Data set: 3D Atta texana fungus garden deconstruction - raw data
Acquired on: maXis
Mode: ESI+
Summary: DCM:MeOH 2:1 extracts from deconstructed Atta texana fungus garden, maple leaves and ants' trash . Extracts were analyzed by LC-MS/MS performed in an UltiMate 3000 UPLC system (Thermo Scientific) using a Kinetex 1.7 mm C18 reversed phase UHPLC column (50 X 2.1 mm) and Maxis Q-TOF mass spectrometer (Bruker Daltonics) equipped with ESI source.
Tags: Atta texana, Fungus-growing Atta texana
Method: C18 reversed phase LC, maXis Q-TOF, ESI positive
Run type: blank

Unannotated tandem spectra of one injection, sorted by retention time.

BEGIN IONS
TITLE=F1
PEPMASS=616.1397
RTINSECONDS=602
616.140 999
357.068 817
358.067 693
239.094 542
301.060 520
241.092 492
287.008 457
356.071 429
240.095 368
300.062 366
302.060 347
167.056 331
285.009 330
359.065 306
299.061 274
355.069 266
420.993 242
288.007 239
END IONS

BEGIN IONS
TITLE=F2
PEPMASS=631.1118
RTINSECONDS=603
631.113 999
137.133 56
223.057 50
165.019 49
END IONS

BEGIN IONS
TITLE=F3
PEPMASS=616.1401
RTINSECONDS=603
616.138 999
357.067 860
358.068 678
239.094 525
241.092 489
301.059 469
287.007 430
356.069 411
300.061 395
167.056 373
240.096 353
355.069 303
285.011 278
299.061 265
359.065 263
286.010 257
421.991 223
420.993 212
END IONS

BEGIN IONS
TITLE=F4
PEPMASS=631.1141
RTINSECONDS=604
631.112 999
END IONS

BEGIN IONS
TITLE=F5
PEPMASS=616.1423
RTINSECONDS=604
616.139 999
357.067 946
358.068 726
301.059 552
241.093 542
287.007 467
356.070 425
239.095 416
359.064 405
240.095 360
167.055 355
300.061 337
286.010 313
285.010 299
299.062 290
355.072 289
302.060 273
288.008 253
END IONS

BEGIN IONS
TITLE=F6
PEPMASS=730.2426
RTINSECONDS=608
237.079 999
238.080 220
239.077 100
311.100 50
181.070 22
223.063 18
225.043 14
299.060 13
224.064 11
312.098 11
240.076 10
END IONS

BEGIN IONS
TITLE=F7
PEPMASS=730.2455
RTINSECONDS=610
237.079 999
238.079 193
239.076 118
311.099 71
312.097 25
240.080 23
181.071 21
223.061 21
225.043 15
299.066 14
387.107 14
459.142 14
149.046 13
132.102 12
359.033 12
182.068 12
300.061 12
END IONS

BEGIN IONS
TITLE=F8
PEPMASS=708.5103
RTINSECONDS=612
551.326 999
495.265 988
607.389 815
663.454 447
496.269 358
552.331 342
608.392 274
439.201 244
664.454 180
609.398 98
497.271 84
553.332 68
440.207 62
665.459 37
383.143 22
610.397 11
384.146 10
END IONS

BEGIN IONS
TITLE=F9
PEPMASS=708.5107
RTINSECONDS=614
495.266 999
551.327 898
607.391 668
663.453 387
552.331 357
496.269 319
608.393 263
439.203 226
664.455 170
609.396 64
440.207 61
553.334 59
497.273 59
665.462 42
383.138 30
END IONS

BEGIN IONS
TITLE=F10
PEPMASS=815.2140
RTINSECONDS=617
355.069 999
299.062 745
239.094 741
167.054 440
359.027 373
356.072 323
285.009 322
225.043 256
240.097 201
300.063 180
281.052 171
415.034 163
418.991 160
357.066 153
303.019 133
344.973 96
301.062 89
429.087 81
END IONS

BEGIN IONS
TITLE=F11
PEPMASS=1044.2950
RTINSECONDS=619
239.095 999
167.055 794
299.062 374
683.008 351
240.098 267
684.005 238
225.042 232
771.087 223
668.945 218
685.009 193
594.939 175
669.956 170
534.974 164
757.018 150
552.983 142
608.995 140
221.083 140
415.034 138
END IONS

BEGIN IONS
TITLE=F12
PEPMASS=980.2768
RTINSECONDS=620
299.061 999
239.094 994
355.070 908
225.043 491
359.028 490
429.085 458
300.061 427
167.054 372
356.069 314
415.037 267
360.032 245
430.088 235
503.108 213
240.097 190
221.083 132
301.060 130
431.085 122
295.106 108
END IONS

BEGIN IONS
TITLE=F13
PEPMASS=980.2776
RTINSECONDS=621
299.062 999
239.095 810
355.071 706
359.030 619
429.092 524
225.045 419
167.056 308
415.038 256
356.072 223
300.064 207
503.108 183
360.029 169
431.093 144
301.059 142
430.091 140
240.091 133
221.089 132
281.052 127
END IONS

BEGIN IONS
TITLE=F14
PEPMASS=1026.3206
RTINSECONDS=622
541.118 999
355.069 860
542.126 706
299.060 660
239.094 445
543.120 407
359.028 392
615.141 384
371.100 359
1023.218 357
507.092 329
429.089 316
467.105 307
225.043 301
167.059 246
430.088 237
415.036 224
433.073 216
END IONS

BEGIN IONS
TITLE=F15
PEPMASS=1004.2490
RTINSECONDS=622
355.071 999
1004.245 971
357.068 784
356.071 634
359.029 501
299.063 486
371.102 437
373.100 324
431.088 322
361.027 302
360.030 296
358.070 295
372.102 278
429.090 267
430.090 262
223.064 256
300.063 241
301.060 240
END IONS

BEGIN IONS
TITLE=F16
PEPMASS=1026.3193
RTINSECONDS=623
541.121 999
542.114 695
355.070 638
299.060 451
507.095 444
239.093 411
543.118 355
359.027 311
615.129 305
468.105 262
429.082 239
371.098 214
225.044 209
430.087 204
467.106 201
616.136 186
445.118 183
508.091 181
END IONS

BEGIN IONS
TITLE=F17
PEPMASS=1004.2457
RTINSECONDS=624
1004.243 999
355.070 889
357.067 636
356.071 622
299.061 535
359.029 435
371.100 386
373.097 300
361.027 298
372.101 298
431.086 290
429.089 283
360.029 270
300.063 242
358.069 222
430.089 212
301.059 210
223.063 204
END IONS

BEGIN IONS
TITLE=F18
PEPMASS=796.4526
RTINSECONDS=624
294.906 999
336.952 528
354.964 497
378.998 408
439.059 300
312.915 296
295.907 249
379.999 201
397.009 195
355.966 182
576.508 167
399.007 137
398.022 133
296.903 126
575.496 112
337.950 110
422.047 99
421.033 96
END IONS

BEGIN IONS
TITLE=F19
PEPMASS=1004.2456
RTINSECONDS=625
1004.246 999
355.069 952
356.070 763
357.067 629
359.027 519
299.063 431
361.025 373
371.100 348
373.096 342
358.068 319
360.031 314
372.101 301
431.087 289
430.089 246
429.088 243
285.011 234
301.060 219
223.064 207
END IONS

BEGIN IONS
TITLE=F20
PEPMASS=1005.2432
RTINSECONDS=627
1003.246 999
1005.245 720
357.072 338
355.069 315
356.070 269
431.089 235
359.027 221
299.059 211
361.019 194
300.062 174
432.099 160
373.105 159
358.070 151
167.057 141
360.025 141
239.098 135
375.075 121
225.046 120
END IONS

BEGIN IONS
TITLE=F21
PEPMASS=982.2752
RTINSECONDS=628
299.061 999
239.093 845
355.068 593
167.055 495
225.042 479
359.026 461
429.086 361
300.062 250
240.096 184
415.037 172
281.051 159
360.029 150
295.105 142
301.052 136
430.090 121
361.024 120
503.108 119
285.008 105
END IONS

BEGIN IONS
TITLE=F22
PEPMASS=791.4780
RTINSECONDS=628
198.973 999
575.502 843
791.471 539
576.509 310
313.273 145
216.985 128
511.237 108
489.260 107
490.590 98
314.276 92
513.259 86
337.274 86
263.233 83
338.281 83
325.206 74
512.244 71
111.119 59
299.062 58
END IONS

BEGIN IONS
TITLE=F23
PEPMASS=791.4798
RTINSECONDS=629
198.975 999
575.502 695
791.477 520
576.505 308
337.274 208
313.271 76
263.232 64
573.487 63
200.977 62
513.252 59
216.980 57
314.277 54
121.102 52
326.220 51
239.233 49
189.163 47
199.975 46
338.284 46
END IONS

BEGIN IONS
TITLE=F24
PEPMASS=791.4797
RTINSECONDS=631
575.503 999
198.974 987
791.480 666
576.505 397
216.984 238
573.485 146
325.217 128
263.235 126
313.270 125
237.078 121
577.507 116
337.277 96
789.466 87
489.260 65
338.286 62
511.251 56
314.281 54
789.574 52
END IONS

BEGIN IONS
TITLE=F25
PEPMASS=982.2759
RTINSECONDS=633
239.095 999
299.061 887
355.068 782
429.091 604
359.029 601
225.041 569
167.053 367
360.026 317
300.061 288
356.069 243
415.042 236
503.107 218
357.070 207
430.090 205
240.093 201
416.033 185
361.021 185
281.051 159
END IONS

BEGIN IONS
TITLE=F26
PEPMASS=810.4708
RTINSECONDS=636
294.905 999
368.980 460
336.952 444
350.966 422
411.025 385
354.964 381
393.014 334
295.907 310
337.952 306
379.003 305
355.966 270
453.074 235
397.015 222
312.917 215
296.903 185
370.978 136
477.104 133
439.068 125
END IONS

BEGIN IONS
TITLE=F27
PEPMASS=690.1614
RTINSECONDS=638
361.026 999
690.160 912
362.027 598
360.030 532
239.095 525
359.028 495
357.067 475
225.042 407
241.093 396
167.056 378
431.086 372
432.089 299
227.041 296
358.069 294
301.061 283
226.043 274
240.097 270
299.061 249
END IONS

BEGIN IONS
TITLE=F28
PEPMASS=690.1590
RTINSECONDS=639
361.026 999
690.158 964
362.026 582
360.029 578
359.027 556
239.095 480
357.067 446
225.044 426
431.087 403
167.055 338
241.092 337
227.041 318
240.095 290
358.069 290
432.088 271
356.071 256
363.023 230
226.042 226
END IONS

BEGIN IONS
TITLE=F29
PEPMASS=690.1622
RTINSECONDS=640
361.026 999
690.161 811
362.027 577
360.030 574
239.094 466
357.068 436
359.029 427
241.093 405
431.088 344
167.055 325
363.025 311
227.041 291
225.043 289
432.087 285
240.096 278
358.070 271
356.071 268
355.071 245
END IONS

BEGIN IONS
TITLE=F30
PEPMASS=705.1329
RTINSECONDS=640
705.136 999
112.087 78
666.025 53
495.260 49
END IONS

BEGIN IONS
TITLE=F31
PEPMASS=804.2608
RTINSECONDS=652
237.078 999
238.080 200
239.077 101
311.096 54
181.067 34
223.064 23
299.057 18
312.098 17
240.078 13
END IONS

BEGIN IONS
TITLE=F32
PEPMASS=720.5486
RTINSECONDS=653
237.081 999
463.218 596
239.081 560
124.936 447
603.535 373
717.443 370
577.515 325
437.209 321
718.442 315
135.118 273
623.508 221
142.948 203
265.255 182
435.192 174
438.209 174
120.966 169
464.227 164
575.494 156
END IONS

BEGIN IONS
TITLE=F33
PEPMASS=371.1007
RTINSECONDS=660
285.010 999
299.062 391
268.974 312
287.005 231
303.020 227
286.012 202
281.050 140
283.030 133
355.065 130
267.004 125
300.062 112
304.026 101
167.055 101
270.979 95
301.065 88
151.031 71
169.035 69
149.043 66
END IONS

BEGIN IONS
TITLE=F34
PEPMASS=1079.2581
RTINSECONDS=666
355.068 999
357.068 906
1079.257 851
1077.261 827
356.071 557
299.064 545
371.099 470
373.097 420
429.086 378
301.062 328
372.099 328
359.026 318
300.063 278
361.024 277
223.062 267
239.095 249
430.092 249
167.055 249
END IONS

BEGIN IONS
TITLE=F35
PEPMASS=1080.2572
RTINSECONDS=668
1078.264 999
1077.266 782
1080.260 711
357.066 616
355.072 487
356.073 396
299.064 328
361.029 298
373.103 287
301.062 279
360.031 260
372.104 208
432.089 201
429.091 191
223.066 179
358.067 169
431.086 164
374.096 161
END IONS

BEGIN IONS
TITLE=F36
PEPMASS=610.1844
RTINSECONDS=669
355.072 999
285.009 779
239.094 717
299.061 694
167.056 490
357.069 408
356.073 405
419.000 317
303.021 215
344.976 202
301.061 198
300.060 191
168.057 183
240.097 177
149.049 168
286.016 141
415.032 132
267.001 127
END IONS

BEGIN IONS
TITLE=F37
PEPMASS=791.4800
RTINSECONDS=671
198.974 999
791.480 628
575.501 416
576.500 187
105.069 90
313.276 72
167.055 69
239.090 64
577.536 64
573.482 62
489.259 55
223.175 53
239.234 43
199.982 42
513.256 40
263.242 37
239.993 36
303.225 35
END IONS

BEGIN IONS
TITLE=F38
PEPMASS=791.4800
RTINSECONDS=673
198.974 999
791.476 607
575.506 422
337.276 132
195.002 109
576.506 96
216.986 82
325.202 70
513.260 68
199.977 60
221.235 56
511.254 51
313.271 49
239.252 46
717.446 45
119.083 43
133.102 41
281.056 40
END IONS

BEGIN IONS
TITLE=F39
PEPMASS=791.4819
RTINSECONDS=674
198.974 999
791.487 523
575.498 424
576.514 133
337.271 112
216.982 99
489.269 81
325.204 61
511.240 55
577.522 55
184.078 48
462.221 47
219.209 46
313.273 45
706.359 43
230.136 42
490.256 42
239.239 41
END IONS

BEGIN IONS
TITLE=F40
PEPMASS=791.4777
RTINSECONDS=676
198.974 999
791.476 675
575.500 386
576.511 290
313.267 139
195.002 137
337.272 98
107.084 92
325.212 71
574.506 70
239.236 65
216.985 65
199.979 64
263.234 62
355.072 55
247.062 53
95.091 51
167.052 48
END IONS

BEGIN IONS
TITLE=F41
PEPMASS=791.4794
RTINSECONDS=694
198.975 999
791.477 551
575.504 347
576.504 140
226.045 128
535.237 97
337.274 85
265.257 75
239.095 61
299.063 61
789.436 61
187.036 60
195.003 58
188.043 56
511.237 55
430.093 48
773.481 48
269.169 47
END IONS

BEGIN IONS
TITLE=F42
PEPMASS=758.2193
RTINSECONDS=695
299.061 999
359.027 594
239.094 420
167.055 370
300.062 283
355.069 283
415.036 276
225.042 271
429.088 190
360.028 164
281.050 150
503.105 148
301.059 132
344.976 123
416.036 116
361.026 95
285.009 92
240.096 90
END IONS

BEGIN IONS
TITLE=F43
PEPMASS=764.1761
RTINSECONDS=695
299.061 999
764.177 827
301.059 802
300.062 701
361.026 687
167.055 620
239.094 598
359.029 389
360.027 347
302.060 338
241.093 327
240.095 323
357.066 312
417.036 305
225.042 296
356.070 222
362.026 215
355.069 204
END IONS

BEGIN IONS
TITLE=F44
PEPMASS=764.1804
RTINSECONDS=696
299.061 999
301.059 831
764.178 765
167.055 663
300.062 629
239.095 618
361.026 594
359.028 439
360.028 350
417.034 342
225.044 315
357.068 267
240.095 250
241.091 247
362.029 229
169.053 227
302.059 216
355.070 209
END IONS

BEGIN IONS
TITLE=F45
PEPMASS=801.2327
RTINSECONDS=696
299.061 999
359.029 462
167.055 381
239.095 367
415.036 310
355.069 246
225.043 228
300.061 217
360.026 189
301.058 180
429.090 165
361.026 151
416.037 148
281.052 142
503.106 125
344.976 110
149.044 102
285.009 93
END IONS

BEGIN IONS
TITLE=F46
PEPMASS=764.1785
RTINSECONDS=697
299.061 999
301.060 875
764.178 761
300.063 648
167.055 599
361.026 571
239.095 530
360.030 386
359.028 384
240.095 329
225.043 320
357.067 307
241.093 294
417.034 293
302.061 259
362.026 220
226.044 220
169.052 211
END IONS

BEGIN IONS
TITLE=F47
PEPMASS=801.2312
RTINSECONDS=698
299.061 999
359.029 460
239.096 434
167.055 425
415.034 267
300.061 261
225.043 231
355.070 227
301.059 167
344.976 154
281.052 143
360.031 130
429.088 128
149.045 106
361.025 106
503.108 96
285.008 95
240.095 91
END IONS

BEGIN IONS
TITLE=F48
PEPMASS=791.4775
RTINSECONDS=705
198.973 999
791.484 423
575.494 422
237.079 356
216.987 285
576.513 173
311.092 127
313.271 107
489.263 107
461.205 92
238.082 72
789.460 66
325.215 63
239.077 59
490.249 57
111.119 54
225.052 52
207.036 51
END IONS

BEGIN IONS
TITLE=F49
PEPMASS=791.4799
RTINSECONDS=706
198.975 999
237.080 966
791.480 795
238.080 528
575.505 373
239.077 201
576.512 174
240.075 147
181.069 144
123.113 110
216.984 101
312.097 95
489.251 89
109.106 79
742.448 75
743.430 71
358.076 61
725.602 59
END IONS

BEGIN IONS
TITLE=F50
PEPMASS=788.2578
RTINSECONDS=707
237.079 999
238.081 200
239.078 112
198.974 56
311.099 52
575.503 40
195.004 29
741.439 27
240.088 26
225.041 24
385.113 22
207.073 18
163.053 18
167.054 17
223.064 16
300.056 15
255.094 14
216.988 13
END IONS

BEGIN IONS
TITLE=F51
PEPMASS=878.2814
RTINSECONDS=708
237.079 999
238.079 177
239.078 104
311.098 64
181.069 27
223.065 23
299.064 16
312.102 15
225.041 13
355.072 13
240.079 12
385.120 11
END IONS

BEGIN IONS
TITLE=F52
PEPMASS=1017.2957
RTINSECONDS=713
237.078 999
355.067 982
356.071 686
299.060 625
359.029 557
357.066 513
371.100 487
360.030 402
429.089 373
372.102 308
431.086 307
238.079 301
239.079 272
430.086 261
373.096 243
223.065 241
301.059 232
167.054 225
END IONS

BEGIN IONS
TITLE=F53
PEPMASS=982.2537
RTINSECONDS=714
355.068 999
299.061 491
371.102 443
356.068 433
359.028 421
429.089 327
223.063 223
373.089 180
360.029 178
372.099 156
357.069 156
300.061 150
430.091 132
445.118 128
297.082 126
281.051 111
446.122 111
285.008 109
END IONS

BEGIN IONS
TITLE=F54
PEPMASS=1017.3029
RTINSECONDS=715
355.069 999
237.078 953
356.067 626
357.066 500
359.029 455
299.061 442
371.101 310
429.085 307
238.079 284
430.086 259
372.103 254
360.027 241
300.063 239
239.084 232
373.091 230
301.059 207
358.067 190
361.024 167
END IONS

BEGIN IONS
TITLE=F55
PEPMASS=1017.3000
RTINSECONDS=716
355.069 999
237.078 735
356.069 534
359.027 488
299.063 465
357.068 456
371.101 384
429.088 345
238.081 281
372.106 259
361.027 232
239.078 230
300.063 229
373.096 218
431.087 206
430.092 189
167.055 181
285.013 165
END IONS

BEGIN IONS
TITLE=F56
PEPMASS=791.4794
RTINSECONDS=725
198.974 999
791.478 428
575.504 315
576.500 83
718.459 79
176.990 77
313.273 76
216.979 64
511.238 63
325.208 57
337.274 55
577.515 53
151.061 53
311.267 50
789.512 49
245.230 45
239.243 43
195.002 43
END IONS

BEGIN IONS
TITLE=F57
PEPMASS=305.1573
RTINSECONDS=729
305.158 999
212.239 51
181.082 43
249.121 41
303.142 39
186.088 35
244.065 34
192.083 30
END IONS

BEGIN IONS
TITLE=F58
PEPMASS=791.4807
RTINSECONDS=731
198.974 999
791.480 765
575.505 477
576.504 217
489.259 98
216.981 80
313.274 74
325.210 72
511.240 66
195.003 49
338.280 48
577.501 44
573.487 41
109.102 36
741.446 36
301.213 35
337.275 33
199.981 31
END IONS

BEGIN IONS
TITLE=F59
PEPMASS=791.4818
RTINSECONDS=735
198.974 999
791.480 612
216.983 82
489.254 68
176.992 57
226.950 56
789.459 47
575.500 47
511.237 46
437.198 38
576.503 31
195.003 25
336.931 24
163.150 23
535.235 22
301.204 22
158.965 21
199.974 21
END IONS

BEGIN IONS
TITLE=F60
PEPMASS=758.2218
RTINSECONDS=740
299.062 999
359.028 609
184.074 555
239.095 517
167.055 401
355.071 300
415.036 292
300.063 260
225.042 245
429.089 208
360.029 195
301.060 137
281.052 124
361.029 117
344.978 107
503.106 106
416.037 92
356.073 79
END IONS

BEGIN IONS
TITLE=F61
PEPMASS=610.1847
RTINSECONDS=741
355.069 999
239.096 886
299.062 614
285.008 586
167.056 557
303.019 261
418.997 233
356.073 230
300.062 191
221.085 180
286.012 170
344.979 155
357.070 131
281.049 130
373.081 107
267.000 106
240.096 100
345.978 100
END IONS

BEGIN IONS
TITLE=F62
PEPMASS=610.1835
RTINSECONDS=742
355.068 999
239.093 665
285.010 563
299.063 516
356.069 297
357.068 292
167.055 242
418.997 234
281.053 155
419.992 147
373.080 124
286.011 123
221.085 109
345.974 109
415.039 109
303.022 107
241.090 106
300.062 95
END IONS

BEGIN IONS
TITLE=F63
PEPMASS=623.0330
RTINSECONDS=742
623.033 999
540.006 995
477.990 463
475.995 345
558.015 327
393.971 245
455.988 180
415.974 171
413.977 140
331.953 123
541.005 120
289.945 105
351.962 98
457.987 79
333.952 76
352.948 66
291.939 64
478.978 58
END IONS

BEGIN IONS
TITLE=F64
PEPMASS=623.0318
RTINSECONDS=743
623.030 999
540.006 975
477.987 446
558.014 391
393.971 339
331.956 209
413.976 183
415.975 172
455.990 165
475.992 162
351.960 125
541.011 116
289.943 113
290.929 101
373.966 85
291.939 73
559.019 70
457.982 61
END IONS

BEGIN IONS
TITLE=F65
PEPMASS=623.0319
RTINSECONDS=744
623.031 999
540.006 956
477.990 445
558.017 275
393.969 240
455.988 240
475.994 219
413.977 164
415.972 154
331.954 136
541.007 135
289.946 99
351.959 69
457.987 65
353.956 55
287.944 55
290.927 47
329.956 43
END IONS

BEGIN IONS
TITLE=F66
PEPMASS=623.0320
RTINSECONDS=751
623.032 999
540.006 990
477.989 416
558.017 343
393.971 225
455.987 195
475.994 194
415.972 145
331.954 141
413.976 138
541.008 119
457.982 69
289.943 62
351.957 54
333.950 50
291.939 49
478.991 46
329.956 46
END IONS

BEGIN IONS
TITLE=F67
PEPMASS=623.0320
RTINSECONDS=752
540.004 999
623.031 986
477.988 386
558.017 291
475.993 213
455.986 187
393.970 184
413.977 160
415.970 145
331.954 117
541.007 112
351.959 88
289.943 70
457.982 67
290.927 52
559.017 49
287.948 43
395.961 39
END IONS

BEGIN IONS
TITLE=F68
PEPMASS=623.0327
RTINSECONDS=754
623.033 999
540.007 983
477.990 409
558.016 290
475.995 246
393.970 186
455.988 170
413.976 149
415.974 134
331.954 110
541.010 101
351.961 75
289.944 61
353.955 57
457.985 55
269.935 51
287.947 49
291.938 48
END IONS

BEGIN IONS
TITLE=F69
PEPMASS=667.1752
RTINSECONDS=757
622.027 999
359.028 355
239.095 125
623.031 113
225.042 113
360.027 84
540.007 84
355.070 82
167.054 72
429.087 69
361.026 65
299.059 59
240.093 52
285.009 47
226.042 41
343.003 39
341.017 37
149.044 34
END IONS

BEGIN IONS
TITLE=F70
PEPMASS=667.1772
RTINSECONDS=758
622.028 999
359.029 294
360.027 140
225.042 139
239.095 124
623.033 120
167.053 80
540.012 77
299.060 72
429.090 64
285.009 61
341.022 49
361.025 41
624.035 37
558.017 37
240.095 32
342.016 28
418.989 28
END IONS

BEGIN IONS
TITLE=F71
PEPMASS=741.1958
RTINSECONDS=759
299.061 999
359.028 460
167.056 369
239.096 327
225.044 300
300.062 194
415.035 163
360.033 160
355.070 133
221.087 117
281.054 116
361.028 104
240.091 100
344.972 95
285.011 88
149.045 86
622.024 84
341.020 82
END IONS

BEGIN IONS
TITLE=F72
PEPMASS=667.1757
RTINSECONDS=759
622.030 999
359.029 416
360.030 141
623.031 115
167.055 115
225.041 110
540.003 106
239.095 100
285.009 88
299.062 87
361.023 75
303.018 60
429.091 51
355.068 50
477.986 41
149.047 41
341.016 40
300.061 33
END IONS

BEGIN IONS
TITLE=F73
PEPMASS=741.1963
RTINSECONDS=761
299.060 999
359.028 491
167.055 395
239.093 322
300.062 305
225.041 274
285.007 202
415.035 201
360.030 178
301.057 125
344.980 117
281.054 111
345.980 103
361.027 97
416.041 83
356.067 81
240.095 80
168.053 76
END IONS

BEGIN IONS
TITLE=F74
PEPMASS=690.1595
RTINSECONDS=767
690.157 999
361.025 704
239.093 398
359.027 390
167.054 384
227.042 379
357.070 367
602.017 355
225.041 338
431.078 332
360.026 325
362.029 319
363.022 310
622.034 307
432.088 268
287.009 261
539.998 250
240.095 238
END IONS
